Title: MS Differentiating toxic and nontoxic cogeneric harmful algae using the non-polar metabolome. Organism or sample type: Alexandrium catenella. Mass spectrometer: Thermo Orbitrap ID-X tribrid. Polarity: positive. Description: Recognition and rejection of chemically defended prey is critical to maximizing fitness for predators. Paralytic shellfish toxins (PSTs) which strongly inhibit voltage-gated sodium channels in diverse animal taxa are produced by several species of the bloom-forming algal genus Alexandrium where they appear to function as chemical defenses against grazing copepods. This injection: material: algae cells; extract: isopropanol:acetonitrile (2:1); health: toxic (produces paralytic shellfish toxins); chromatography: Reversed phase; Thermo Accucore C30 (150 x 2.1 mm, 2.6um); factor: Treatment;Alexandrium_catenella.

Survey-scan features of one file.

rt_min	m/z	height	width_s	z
2.48	820.584	6.6e5	7	-
2.48	409.452	4.9e5	3	1
2.48	746.520	4.6e5	4	1
2.49	905.597	2.8e6	10	1
2.49	930.426	1.1e6	3	1
2.49	883.570	1.1e6	4	1
2.49	688.494	8.4e5	7	1
2.49	384.347	7.7e5	13	1
2.49	986.488	5.1e5	3	1
2.50	764.487	1.3e6	4	1
2.50	429.405	6.6e5	8	-
2.50	760.536	6.1e5	4	1
2.51	652.500	1.2e6	4	1
2.51	566.463	5.2e5	3	1
2.52	756.541	1.5e6	3	1
2.52	473.431	1.3e6	8	1
2.52	538.468	6.7e5	3	1
2.52	487.447	5.7e5	8	1
2.52	244.191	5.1e5	8	1
2.52	430.364	4.3e5	7	1
2.53	868.570	2.0e6	3	1
2.53	780.541	9.1e5	3	1
2.53	848.588	6.2e5	3	-
2.53	515.392	5.2e5	4	1
2.53	784.476	4.2e5	3	1
2.54	852.620	1.5e6	3	1
2.54	406.389	8.3e5	3	-
2.54	742.583	6.5e5	3	1
2.54	814.568	5.2e5	5	1
2.54	788.610	4.3e5	3	-
2.55	494.442	1.2e6	3	1
2.55	449.384	5.2e5	4	1
2.56	608.473	9.1e5	3	1
2.56	522.436	8.0e5	3	1
2.57	312.326	2.2e6	4	1
2.57	450.415	1.4e6	3	1
2.57	471.366	1.2e6	4	1
2.57	628.473	1.1e6	3	1
2.57	492.462	6.6e5	3	-
2.57	819.523	6.3e5	4	1
2.57	386.327	4.7e5	3	-
2.57	714.446	4.1e5	3	-
2.58	422.384	4.3e6	3	1
2.58	427.339	1.7e6	3	1
2.58	405.357	1.7e6	3	1
2.58	926.636	1.5e6	4	1
2.59	830.578	1.2e6	6	1
2.59	972.549	9.3e5	4	1
2.59	864.583	9.1e5	6	1
2.59	802.477	7.1e5	3	1
2.59	700.557	5.8e5	3	1
2.59	728.567	4.5e6	3	1
2.59	1875.071	4.5e6	3	1
2.59	789.571	4.5e6	8	-
2.59	974.583	3.1e6	4	1
2.59	830.563	2.5e6	2	1
2.59	848.588	1.3e6	4	1
2.59	813.536	1.1e6	3	1
2.59	822.529	1.0e6	8	1
2.59	605.420	7.1e5	3	1
2.59	990.643	6.0e5	4	1
2.59	585.421	5.2e5	3	-
2.59	328.321	4.3e5	3	-
2.60	546.436	1.2e6	3	1
2.60	846.573	8.3e5	4	-
2.60	1880.026	7.9e5	4	1
2.60	656.531	6.4e5	3	1
2.60	835.518	6.2e5	3	-
2.60	1016.631	6.1e5	4	1
2.60	912.620	5.3e5	5	1
2.60	922.560	5.0e5	9	1
2.60	820.594	4.5e5	3	1
2.60	807.523	4.5e5	2	-
2.60	802.567	4.4e5	3	-
2.60	1030.646	4.4e5	4	1
2.61	378.358	2.5e6	4	1
2.61	361.331	2.0e6	3	1
2.61	383.313	1.1e6	3	-
2.61	856.578	9.7e5	4	-
2.61	806.557	8.9e5	3	1
2.61	756.562	8.5e5	3	1
2.61	847.576	7.8e5	3	-
2.61	828.547	6.6e5	3	1
2.61	450.379	5.3e5	4	-
2.61	896.555	5.3e5	4	1
2.61	802.547	5.2e5	7	1
2.61	850.529	4.2e5	2	1
2.62	612.505	8.3e5	3	1
2.62	643.436	7.6e5	4	1
2.62	406.389	7.6e5	3	1
2.62	762.552	6.1e5	5	1
2.62	749.797	5.0e5	3	-
2.62	1019.495	4.8e5	2	-
2.63	442.473	4.7e6	3	1
2.63	826.604	4.6e6	4	1
2.63	436.342	2.2e6	4	1
2.63	843.558	1.8e6	4	1
2.63	455.334	1.4e6	3	1
2.63	478.410	1.1e6	3	1
2.63	386.411	6.6e5	3	-
2.63	414.442	6.1e5	3	-
2.63	871.591	4.5e5	5	1
2.63	848.513	4.3e5	2	1
2.64	363.335	2.7e6	3	1
2.64	284.295	1.8e6	3	1
2.64	703.680	1.7e6	3	1
2.64	806.534	1.3e6	3	1
2.64	385.390	1.0e6	4	1
2.64	753.612	1.0e6	3	1
2.64	936.569	9.4e5	3	1
2.64	317.305	7.1e5	3	-
2.64	1044.026	6.9e5	2	1
2.64	704.510	5.9e5	4	1
2.64	342.350	5.4e5	4	1
2.64	483.366	4.3e5	2	-
2.65	854.635	8.7e5	4	1
2.65	702.214	6.2e5	4	1
2.66	1879.603	8.0e5	2	1
2.66	568.478	6.5e5	4	1
2.66	734.521	6.2e5	3	1
2.66	744.562	4.4e5	3	-
2.67	846.609	4.6e6	7	1
2.67	1709.011	2.1e6	3	1
2.67	728.510	2.0e6	3	1
2.67	868.570	1.0e6	4	-
2.67	974.564	1.0e6	5	-
2.67	607.436	1.0e6	3	1
2.67	1018.646	8.4e5	4	1
2.67	733.465	7.6e5	3	1
2.67	173.449	7.4e5	3	-
2.67	1884.057	7.0e5	6	1
2.67	970.698	6.5e5	3	1
2.67	870.567	6.2e5	2	-
2.67	860.625	6.2e5	4	1
2.67	1032.662	6.2e5	4	1
2.67	333.242	5.2e5	3	-
2.67	969.497	4.2e5	3	-
2.68	726.552	4.5e6	3	1
2.68	976.599	3.4e6	4	1
2.68	718.547	5.9e5	4	1
2.68	875.584	5.6e5	3	-
2.68	870.630	5.0e5	3	1
2.68	637.468	4.8e5	5	-
2.68	786.516	4.4e5	3	-
2.69	524.452	8.3e5	4	-
2.69	954.666	7.4e5	13	1
2.69	829.602	5.6e5	3	-
2.69	698.542	4.6e5	3	-
2.69	896.646	4.4e5	4	-
2.70	368.425	3.2e6	4	1
2.70	902.509	9.2e5	4	1
2.70	862.640	8.1e5	3	1
2.70	593.442	5.9e5	4	1
2.70	800.604	4.3e5	5	1
2.70	748.536	4.6e6	3	1
2.70	628.478	3.1e6	4	1
2.70	828.599	1.3e6	4	1
2.71	416.373	3.7e6	4	1
2.71	730.583	3.0e6	3	1
2.71	656.510	1.5e6	4	1
2.71	698.557	1.0e6	3	1
2.71	480.426	8.1e5	3	-
2.71	712.573	6.8e5	3	1
2.71	803.544	6.7e5	3	1
2.71	724.557	6.5e5	4	1
2.71	582.407	5.5e5	5	-
2.71	654.515	5.2e5	3	-
2.71	783.575	5.0e5	4	-
2.71	800.568	4.5e5	3	-
2.72	436.342	4.8e6	4	1
2.72	413.266	4.5e6	3	1
2.72	866.635	3.0e6	3	1
2.72	393.298	2.6e6	4	1
2.72	478.389	2.2e6	3	1
2.72	633.434	1.7e6	4	1
2.72	492.405	1.5e6	3	1
2.72	730.526	1.5e6	3	1
2.72	388.342	1.2e6	7	1
2.72	434.384	9.4e5	3	-
2.72	565.404	9.2e5	6	-
2.72	978.666	8.9e5	3	1
2.72	458.420	7.5e5	4	-
2.72	848.616	5.5e5	7	-
2.72	688.494	4.5e5	2	1
2.72	798.588	4.5e5	3	1
2.73	625.425	1.5e6	6	1
2.73	279.159	7.0e5	9	1
2.73	788.678	6.7e5	2	-
2.73	770.668	6.4e5	3	-
2.73	259.190	4.9e5	9	-
2.73	984.677	4.2e5	15	-
2.74	643.293	3.5e6	2	1
2.74	708.416	3.4e6	3	1
2.74	666.369	2.9e6	3	1
2.74	746.596	2.7e6	2	-
2.74	722.431	2.5e6	3	1
2.74	864.656	2.4e6	5	1
2.74	739.606	1.8e6	2	-
2.74	764.606	1.5e6	2	-
2.74	741.640	1.4e6	3	-
